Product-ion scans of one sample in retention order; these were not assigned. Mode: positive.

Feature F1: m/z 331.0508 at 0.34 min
133.004	2,
163.014	2,
171.043	2,
172.024	2,
181.066	2,
207.040	4,
208.046	2,
225.055	12,
243.067	12,
245.073	2,
269.043	7,
287.053	13,
288.049	2,
289.037	3,
305.063	20,
306.067	2,
307.077	3,
331.053	100

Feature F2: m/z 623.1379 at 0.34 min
227.924	8,
267.937	9,
269.934	8,
287.050	9,
289.941	10,
331.046	100,
331.952	8,
332.051	13,
337.056	10,
349.056	7,
351.957	16,
393.969	7,
413.982	8,
455.989	13,
477.990	10,
540.003	42,
558.022	17,
623.134	54

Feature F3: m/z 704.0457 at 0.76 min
84.081	5,
149.018	5,
338.060	6,
428.849	6,
460.736	5,
462.996	5,
572.873	3,
589.992	6,
620.761	5,
637.045	5,
643.834	3,
644.012	100,
645.005	18,
645.040	12,
646.001	4

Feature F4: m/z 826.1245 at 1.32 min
135.002	5,
146.056	3,
188.067	16,
205.096	19,
223.109	4,
332.953	4,
435.980	5,
545.048	3,
555.024	4,
621.961	3,
622.036	100,
623.029	14,
644.021	4,
644.998	3,
692.940	4,
719.995	3,
722.288	4,
733.751	4

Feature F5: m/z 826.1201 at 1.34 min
175.034	13,
188.072	12,
189.073	4,
205.095	33,
207.094	4,
249.066	4,
271.001	5,
553.811	4,
621.577	4,
622.032	100,
623.022	13,
626.377	4,
643.978	4,
649.028	5,
661.906	7,
718.873	5,
719.000	4,
722.945	4

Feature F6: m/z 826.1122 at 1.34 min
143.078	8,
146.059	7,
188.043	6,
188.072	14,
205.094	36,
249.060	9,
250.058	5,
413.966	5,
621.968	5,
622.028	100,
622.997	5,
623.045	19,
624.039	5,
625.043	4,
641.947	5,
644.010	7,
684.834	5,
721.831	6

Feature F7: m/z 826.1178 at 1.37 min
188.069	36,
205.070	4,
205.095	32,
206.097	15,
229.917	4,
290.022	4,
535.989	4,
540.874	6,
573.015	4,
587.160	5,
614.446	4,
622.032	100,
623.026	26,
649.011	5,
686.744	5,
738.951	4,
764.163	4,
802.040	4

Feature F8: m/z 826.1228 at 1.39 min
144.082	5,
146.063	4,
188.071	22,
205.097	39,
206.096	10,
211.102	4,
261.004	6,
309.950	4,
310.946	6,
393.963	7,
395.968	5,
568.911	4,
622.030	100,
623.031	18,
639.006	5,
705.988	5,
747.005	8,
773.897	4

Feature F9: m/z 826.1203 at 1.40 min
188.070	18,
189.075	5,
205.096	45,
206.065	5,
206.101	5,
336.943	4,
353.945	4,
475.128	6,
477.995	5,
539.994	4,
619.992	5,
622.029	100,
623.036	20,
644.004	4,
706.997	4,
722.950	4,
797.497	6,
799.189	5

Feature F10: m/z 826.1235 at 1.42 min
80.949	9,
144.080	5,
146.060	7,
188.071	16,
205.096	46,
206.102	16,
249.058	10,
355.037	5,
355.378	6,
368.983	6,
520.477	5,
540.012	12,
544.120	5,
601.030	6,
622.027	100,
623.031	36,
695.191	5,
822.005	5

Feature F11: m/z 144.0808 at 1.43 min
83.022	4,
84.959	16,
118.069	12,
127.056	8,
144.079	100

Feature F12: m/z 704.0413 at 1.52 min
132.985	6,
249.063	4,
338.992	6,
408.953	7,
576.898	3,
584.877	5,
586.966	3,
592.916	5,
603.444	5,
606.846	4,
643.334	3,
643.425	4,
644.012	100,
644.131	5,
645.016	20,
645.970	4,
646.015	10,
683.955	3

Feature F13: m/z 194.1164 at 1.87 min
135.034	5,
135.071	5,
152.129	7,
194.117	100

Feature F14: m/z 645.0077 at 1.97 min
83.024	38,
132.988	27,
288.934	24,
362.906	22,
366.899	23,
384.899	22,
396.768	36,
398.169	100,
476.798	39,
487.783	35,
506.810	43,
522.772	27,
538.829	18,
548.982	33,
614.701	38

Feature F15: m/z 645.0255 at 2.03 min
181.904	16,
301.022	18,
313.927	25,
317.040	18,
403.743	22,
490.741	15,
507.004	24,
509.489	20,
523.842	15,
533.785	15,
546.855	14,
582.901	19,
584.985	25,
600.972	21,
610.225	23,
637.160	21,
638.591	14,
645.017	100

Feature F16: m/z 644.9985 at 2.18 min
179.189	26,
216.931	100,
236.971	27,
274.911	48,
396.907	30,
398.846	36,
480.912	39,
488.843	47,
523.371	53,
568.989	32,
583.919	24

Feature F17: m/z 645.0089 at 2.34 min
311.012	21,
370.923	40,
375.995	53,
468.981	39,
469.081	86,
490.775	33,
506.869	26,
517.999	31,
542.941	25,
582.452	22,
584.770	27,
585.864	20,
627.764	21,
645.009	100

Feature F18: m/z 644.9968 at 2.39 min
254.125	35,
294.045	16,
296.969	18,
311.011	19,
332.341	32,
350.899	14,
397.003	21,
400.932	31,
410.863	14,
442.810	14,
468.974	19,
500.870	26,
505.028	19,
506.803	28,
515.887	17,
583.828	16,
640.828	20,
645.003	100

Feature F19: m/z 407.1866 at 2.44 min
215.001	7,
220.943	7,
226.058	8,
261.052	4,
270.987	8,
288.207	6,
292.882	7,
324.891	5,
338.871	6,
344.815	7,
348.885	6,
401.278	6,
407.185	100

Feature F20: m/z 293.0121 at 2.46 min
132.063	19,
160.058	8,
188.075	11,
204.903	9,
246.071	7,
247.092	10,
248.903	5,
251.021	7,
293.010	100

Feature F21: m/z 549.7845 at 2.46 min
110.070	10,
165.079	12,
170.055	10,
173.125	13,
174.909	12,
175.118	9,
246.103	11,
276.910	10,
296.153	24,
318.799	9,
324.142	23,
330.963	10,
385.069	11,
452.220	10,
501.037	14,
541.647	11,
542.288	11,
549.792	100

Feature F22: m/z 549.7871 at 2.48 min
110.068	24,
111.079	12,
130.061	11,
175.118	9,
182.093	8,
199.076	18,
296.150	23,
306.095	8,
324.143	9,
325.151	11,
414.996	14,
449.748	9,
463.021	16,
466.000	9,
473.740	11,
506.137	9,
506.882	8,
549.794	100

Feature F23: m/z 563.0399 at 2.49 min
82.944	10,
235.971	6,
288.918	6,
292.968	7,
293.011	100,
294.015	8,
322.879	10,
329.089	13,
368.975	11,
371.863	10,
372.394	14,
384.822	9,
426.904	15,
442.979	10,
473.002	8,
487.943	8,
500.928	8,
522.768	8

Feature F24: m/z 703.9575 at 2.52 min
114.056	9,
121.026	7,
144.063	6,
204.086	12,
274.101	13,
398.972	7,
403.879	7,
436.727	7,
451.240	7,
492.269	8,
509.602	10,
531.018	7,
537.079	6,
640.662	9,
644.013	100,
645.007	20,
656.830	7,
692.358	7

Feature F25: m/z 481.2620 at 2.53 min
219.060	7,
244.906	7,
266.921	9,
270.969	5,
278.880	6,
300.949	6,
312.976	5,
346.884	7,
481.259	100

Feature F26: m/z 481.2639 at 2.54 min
128.068	7,
138.089	7,
153.131	10,
171.022	5,
229.163	7,
288.915	8,
305.212	6,
306.902	7,
311.144	9,
325.065	10,
331.952	7,
387.008	5,
401.036	10,
411.017	4,
415.939	6,
455.205	6,
481.258	100

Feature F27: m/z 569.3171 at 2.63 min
135.002	4,
155.081	10,
184.946	4,
268.960	6,
302.939	5,
304.126	5,
410.884	5,
429.235	6,
444.100	4,
449.035	6,
467.100	5,
467.824	5,
472.849	4,
505.513	4,
506.984	4,
513.043	7,
546.955	6,
569.318	100

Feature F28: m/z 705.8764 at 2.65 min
121.032	7,
132.984	6,
169.136	7,
201.122	10,
228.126	6,
347.204	6,
373.035	9,
456.259	5,
469.244	6,
469.949	6,
477.779	6,
544.855	5,
607.340	6,
644.011	100,
645.006	13,
645.989	11,
655.840	6,
703.884	8

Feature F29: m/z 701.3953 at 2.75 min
209.098	8,
301.096	7,
315.076	7,
381.024	6,
409.923	4,
438.911	8,
445.816	9,
459.368	5,
531.061	5,
582.935	4,
598.825	9,
602.871	4,
614.926	6,
623.623	5,
625.927	6,
628.131	7,
644.005	100,
701.399	23

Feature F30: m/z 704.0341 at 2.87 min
237.181	10,
291.020	8,
393.915	10,
442.899	10,
454.866	7,
530.777	8,
559.084	8,
577.818	8,
578.982	10,
586.827	9,
619.251	9,
641.053	7,
643.921	15,
644.010	100,
644.955	7,
645.028	34,
646.008	9,
648.646	8

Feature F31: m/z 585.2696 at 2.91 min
83.022	13,
184.070	10,
285.124	29,
286.125	12,
287.139	24,
288.950	13,
297.120	11,
299.141	12,
300.144	15,
301.155	17,
342.820	10,
436.205	16,
524.266	12,
541.957	11,
568.190	10,
568.254	16,
569.244	21,
585.272	100

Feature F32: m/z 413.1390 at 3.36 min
76.041	8,
121.098	8,
142.937	100,
143.084	10,
144.074	9,
144.913	5,
144.940	6,
189.129	10,
214.153	8,
215.189	17,
229.191	9,
253.132	12,
255.941	9,
352.154	8,
371.189	6,
374.225	7,
388.363	7,
390.044	7

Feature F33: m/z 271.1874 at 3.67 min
118.986	9,
201.062	7,
212.183	7,
236.033	6,
236.963	7,
252.911	5,
255.161	11,
271.188	100

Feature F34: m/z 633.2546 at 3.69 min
103.082	7,
163.083	5,
191.080	6,
211.116	5,
231.027	5,
271.111	6,
284.105	6,
285.134	7,
287.140	5,
299.140	47,
317.122	5,
327.136	5,
354.141	5,
428.159	8,
433.998	5,
456.991	5,
537.455	5,
633.255	100

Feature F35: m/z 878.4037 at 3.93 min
150.032	9,
158.022	8,
181.131	10,
207.111	9,
308.125	100,
309.125	29,
310.127	14,
311.152	9,
326.135	59,
593.260	28,
594.259	17,
762.912	9,
812.394	10,
815.209	11,
815.392	10,
818.145	9,
872.139	9,
875.691	12

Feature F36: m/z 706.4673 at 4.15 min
147.103	11,
159.091	7,
205.138	9,
275.165	8,
380.130	9,
437.192	9,
478.810	8,
488.214	11,
493.992	10,
515.802	8,
526.742	9,
534.314	8,
571.800	10,
607.754	9,
622.914	8,
643.869	8,
644.014	100,
662.708	8

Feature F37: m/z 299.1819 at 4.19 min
215.928	4,
238.953	6,
299.180	100

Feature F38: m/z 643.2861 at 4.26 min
89.060	22,
101.095	19,
118.082	17,
133.089	12,
176.991	18,
195.002	13,
283.020	17,
286.992	15,
301.034	24,
302.875	16,
314.935	12,
327.838	14,
373.296	12,
463.221	13,
640.235	13,
640.402	20,
641.294	17,
643.280	100

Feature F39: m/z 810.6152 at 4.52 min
102.055	5,
177.113	4,
184.072	100,
185.071	7,
251.145	6,
334.207	5,
341.927	6,
392.796	5,
394.867	5,
455.189	5,
492.200	5,
546.359	5,
549.453	6,
561.782	4,
587.599	4,
677.118	5,
691.757	5,
748.009	4

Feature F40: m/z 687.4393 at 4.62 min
83.022	10,
117.090	10,
127.079	10,
270.974	7,
317.046	9,
343.185	10,
349.975	8,
514.096	9,
520.202	7,
539.989	8,
594.975	7,
602.768	9,
622.969	7,
666.977	9,
685.178	8,
685.360	7,
685.445	9,
687.438	100

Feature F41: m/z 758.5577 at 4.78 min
184.073	100,
185.075	16,
219.161	7,
230.150	9,
291.153	8,
369.832	5,
371.158	7,
461.204	7,
505.343	6,
523.054	9,
543.351	9,
571.523	5,
623.114	7,
627.233	12,
641.092	6,
694.127	9,
756.107	6,
756.564	10

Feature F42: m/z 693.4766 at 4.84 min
174.015	9,
191.034	9,
285.124	10,
343.205	10,
355.221	10,
377.271	10,
387.240	12,
395.182	10,
469.127	10,
483.341	9,
487.217	13,
529.055	10,
592.803	10,
599.751	10,
634.365	10,
668.983	10,
690.915	9,
693.466	100

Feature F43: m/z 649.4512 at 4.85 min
89.065	6,
186.120	10,
284.105	5,
346.229	7,
361.927	8,
373.247	12,
426.019	8,
439.000	7,
468.781	6,
526.837	6,
527.279	7,
571.257	6,
609.712	7,
617.271	6,
630.420	8,
645.019	6,
646.491	12,
649.450	100

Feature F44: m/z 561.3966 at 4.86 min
161.016	8,
180.955	7,
181.048	6,
191.127	8,
205.140	8,
237.218	7,
254.179	8,
267.148	7,
293.211	8,
426.679	7,
438.758	8,
469.152	7,
490.315	9,
535.890	7,
558.019	7,
558.377	7,
559.390	11,
561.396	100

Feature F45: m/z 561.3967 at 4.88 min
133.085	11,
217.075	9,
264.924	9,
265.110	12,
266.128	14,
321.244	8,
337.198	12,
394.248	9,
427.151	9,
487.013	10,
488.125	10,
497.115	12,
525.308	9,
543.446	10,
559.353	8,
559.401	11,
559.855	11,
561.393	100

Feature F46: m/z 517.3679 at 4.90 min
161.129	5,
163.144	5,
164.107	6,
203.169	6,
211.146	8,
297.116	5,
308.085	6,
321.241	7,
326.973	6,
429.793	6,
437.331	6,
439.365	8,
457.229	7,
475.208	6,
483.357	6,
485.366	8,
515.199	6,
517.371	100

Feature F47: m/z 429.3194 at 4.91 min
161.133	4,
177.008	5,
206.224	4,
258.143	4,
305.166	5,
311.294	60,
312.299	13,
313.295	4,
327.012	4,
328.785	4,
328.839	4,
343.215	4,
361.240	4,
369.352	4,
407.164	5,
412.210	5,
427.289	5,
429.318	100

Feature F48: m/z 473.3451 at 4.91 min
137.129	5,
162.945	4,
189.006	5,
239.032	5,
265.140	6,
280.874	5,
299.028	7,
321.214	5,
323.272	10,
344.243	7,
374.196	5,
410.281	5,
411.199	5,
425.824	6,
426.328	5,
430.323	7,
435.222	4,
473.344	100

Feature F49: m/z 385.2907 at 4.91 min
82.945	5,
149.130	4,
261.914	6,
271.781	3,
324.345	7,
325.329	3,
328.194	6,
343.217	4,
355.231	5,
383.297	4,
383.367	3,
385.291	100

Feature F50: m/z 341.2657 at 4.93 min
85.074	8,
120.991	11,
136.045	9,
162.904	9,
268.832	9,
270.074	9,
296.286	12,
310.311	7,
317.667	13,
323.277	5,
341.266	100

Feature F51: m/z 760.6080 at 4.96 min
117.081	6,
184.072	100,
185.070	6,
196.123	5,
313.273	5,
337.183	5,
396.172	5,
396.808	5,
425.190	5,
437.190	5,
463.828	5,
602.738	6,
620.647	5,
645.769	5,
683.787	6,
757.501	7,
757.630	14,
758.575	26

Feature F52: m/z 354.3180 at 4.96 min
99.063	8,
102.044	9,
111.121	22,
113.083	12,
131.090	25,
145.104	12,
148.090	11,
219.139	11,
251.272	21,
287.192	9,
289.261	9,
295.284	11,
313.295	14,
314.301	13,
318.280	11,
331.300	100,
332.307	37,
354.318	40

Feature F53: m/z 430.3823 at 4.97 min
80.945	11,
118.089	13,
139.986	13,
177.132	10,
179.113	15,
207.105	12,
212.020	11,
311.292	100,
312.305	16,
315.011	10,
334.914	11,
355.170	10,
371.229	14,
375.329	12,
381.152	12,
393.329	12,
408.854	8,
410.285	10

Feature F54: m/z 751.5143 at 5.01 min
159.137	6,
184.069	7,
216.928	5,
315.116	7,
317.949	8,
477.021	6,
495.042	5,
513.705	7,
532.765	5,
607.564	6,
637.286	5,
677.439	6,
704.039	6,
708.536	5,
715.831	9,
748.578	9,
749.136	7,
751.518	100

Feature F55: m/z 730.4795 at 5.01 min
133.086	10,
159.136	7,
184.072	100,
185.071	8,
200.134	13,
265.164	8,
337.173	8,
437.212	8,
465.124	8,
479.874	7,
490.836	8,
593.664	9,
613.029	8,
671.507	9,
684.792	8,
697.138	9,
728.790	11,
730.475	36

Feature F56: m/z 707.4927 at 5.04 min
89.059	7,
111.018	6,
121.107	6,
154.106	5,
204.171	9,
244.205	5,
324.008	8,
386.227	6,
403.788	5,
420.997	6,
443.121	6,
450.402	6,
507.270	5,
548.175	6,
575.741	5,
644.008	6,
645.011	8,
707.495	100

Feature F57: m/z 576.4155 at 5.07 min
169.113	24,
208.136	14,
223.165	18,
268.165	12,
294.881	12,
297.157	15,
303.181	43,
304.187	26,
339.254	14,
361.162	13,
369.192	13,
422.719	15,
427.249	13,
520.006	18,
560.274	14,
573.016	24,
573.378	20,
576.412	100

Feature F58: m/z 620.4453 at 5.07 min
162.963	21,
227.925	33,
267.941	44,
289.945	31,
290.919	21,
309.959	22,
329.959	25,
331.951	25,
352.941	26,
393.964	50,
455.984	32,
473.375	20,
475.995	47,
477.995	29,
540.011	100,
540.998	31,
558.016	27,
618.435	21

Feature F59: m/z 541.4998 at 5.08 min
117.092	9,
168.034	7,
185.892	7,
186.981	7,
189.162	7,
265.157	10,
283.100	7,
312.293	7,
317.190	6,
347.154	7,
367.940	9,
390.341	7,
509.285	10,
509.768	8,
511.204	6,
523.505	8,
538.537	10,
541.503	100

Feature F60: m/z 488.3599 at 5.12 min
89.059	19,
101.061	20,
151.147	19,
153.120	18,
203.156	18,
231.176	17,
251.135	17,
256.158	19,
275.131	21,
279.226	18,
321.249	19,
329.265	26,
341.153	23,
377.283	19,
403.145	16,
437.354	19,
472.353	22,
488.366	100

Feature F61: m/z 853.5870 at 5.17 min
254.824	5,
331.107	5,
356.265	7,
373.212	10,
376.327	5,
436.176	6,
478.316	6,
548.885	5,
568.258	7,
581.941	5,
611.110	9,
659.178	6,
723.489	5,
724.512	7,
849.679	5,
850.889	5,
851.018	5,
853.591	100

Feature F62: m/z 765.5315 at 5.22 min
89.061	5,
148.103	6,
173.151	5,
184.073	100,
185.081	12,
261.209	5,
437.199	27,
437.273	7,
438.193	12,
511.160	5,
551.187	5,
561.432	5,
709.465	5,
732.387	5,
761.582	15,
762.596	15,
763.499	6,
765.534	82

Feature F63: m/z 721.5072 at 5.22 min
213.007	3,
213.033	4,
256.162	4,
324.801	3,
337.277	3,
344.225	4,
347.220	3,
353.251	3,
358.762	3,
393.297	4,
439.283	4,
681.833	5,
702.445	4,
718.693	4,
719.463	6,
719.588	11,
719.804	3,
721.508	100

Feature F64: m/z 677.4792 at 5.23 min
82.946	3,
98.917	3,
113.071	3,
119.085	4,
144.007	3,
251.184	3,
307.260	3,
315.197	3,
345.236	4,
349.215	4,
353.265	3,
381.288	4,
397.207	3,
483.283	3,
506.295	3,
626.087	4,
675.415	4,
677.485	100

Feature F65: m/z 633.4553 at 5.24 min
89.062	2,
181.085	2,
196.102	2,
334.167	4,
334.222	3,
338.210	2,
339.188	2,
351.214	3,
354.270	2,
565.324	2,
572.091	3,
579.345	2,
630.740	6,
631.066	3,
631.396	4,
631.443	7,
631.726	5,
633.456	100

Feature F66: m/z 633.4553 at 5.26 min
99.081	4,
180.897	4,
215.145	4,
273.201	5,
297.193	4,
332.291	4,
335.150	4,
337.167	15,
339.248	4,
353.266	4,
356.195	4,
403.028	4,
630.445	6,
630.523	4,
631.058	6,
631.412	9,
631.461	13,
633.460	100

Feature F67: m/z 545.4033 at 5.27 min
220.886	4,
253.102	3,
262.155	3,
268.140	3,
277.162	3,
346.226	3,
369.008	3,
377.787	4,
397.149	3,
428.153	3,
441.137	3,
461.288	4,
467.142	3,
471.281	3,
542.442	3,
543.344	3,
543.404	7,
545.402	100

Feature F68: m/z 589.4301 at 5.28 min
241.191	6,
245.115	5,
286.191	7,
307.209	4,
323.242	4,
345.061	4,
349.129	6,
351.248	5,
395.297	5,
413.275	5,
416.362	5,
528.799	5,
575.521	6,
586.416	4,
587.352	5,
587.437	5,
587.546	98,
589.425	100

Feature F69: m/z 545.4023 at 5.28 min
80.950	3,
89.061	2,
205.147	3,
206.892	2,
245.155	3,
267.281	3,
331.292	2,
343.218	3,
361.273	4,
457.301	2,
462.128	2,
484.862	2,
492.551	3,
509.294	2,
511.261	2,
520.805	2,
524.407	4,
545.400	100

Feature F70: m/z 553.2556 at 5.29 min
95.084	6,
168.076	5,
191.136	5,
198.861	5,
220.176	6,
228.172	5,
263.238	6,
276.205	6,
295.216	6,
348.792	5,
375.220	5,
420.194	6,
449.848	6,
467.886	5,
550.462	5,
550.628	42,
551.627	11,
553.252	100

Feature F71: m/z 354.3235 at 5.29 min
75.029	11,
77.006	14,
89.043	22,
97.100	20,
113.078	18,
131.087	22,
167.182	12,
170.160	12,
203.182	11,
226.200	11,
251.027	10,
295.276	16,
301.286	11,
313.293	35,
314.290	15,
331.298	100,
332.306	18,
349.322	13

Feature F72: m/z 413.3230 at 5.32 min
82.029	5,
123.082	4,
149.133	2,
170.997	2,
216.025	5,
351.011	4,
393.340	4,
411.325	3,
411.464	2,
413.321	100

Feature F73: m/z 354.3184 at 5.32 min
75.026	14,
77.007	19,
80.951	8,
89.042	22,
93.038	11,
101.043	8,
123.118	9,
129.071	13,
131.088	14,
181.206	11,
275.245	10,
296.287	12,
313.288	23,
315.303	9,
331.305	100,
332.310	24,
349.309	13,
354.315	33

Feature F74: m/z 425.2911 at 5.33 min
180.999	4,
234.932	5,
277.913	4,
282.275	10,
282.791	5,
301.109	8,
315.119	6,
315.160	7,
324.806	5,
327.820	5,
343.197	4,
346.985	6,
365.180	5,
382.333	4,
386.351	4,
387.327	6,
411.106	3,
425.286	100

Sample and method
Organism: Homo sapiens
Instrument: maXis
Preparation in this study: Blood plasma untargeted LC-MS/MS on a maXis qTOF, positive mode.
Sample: treatment: probe drugs (omeprazole, dextromethorphan, caffeine, midazolam); method: LC-MS/MS positive mode maXis; clinical group: after antibiotics; material: blood plasma; time: 000 min after dosing
Study: INN - Drug Metabolism Blood
Repository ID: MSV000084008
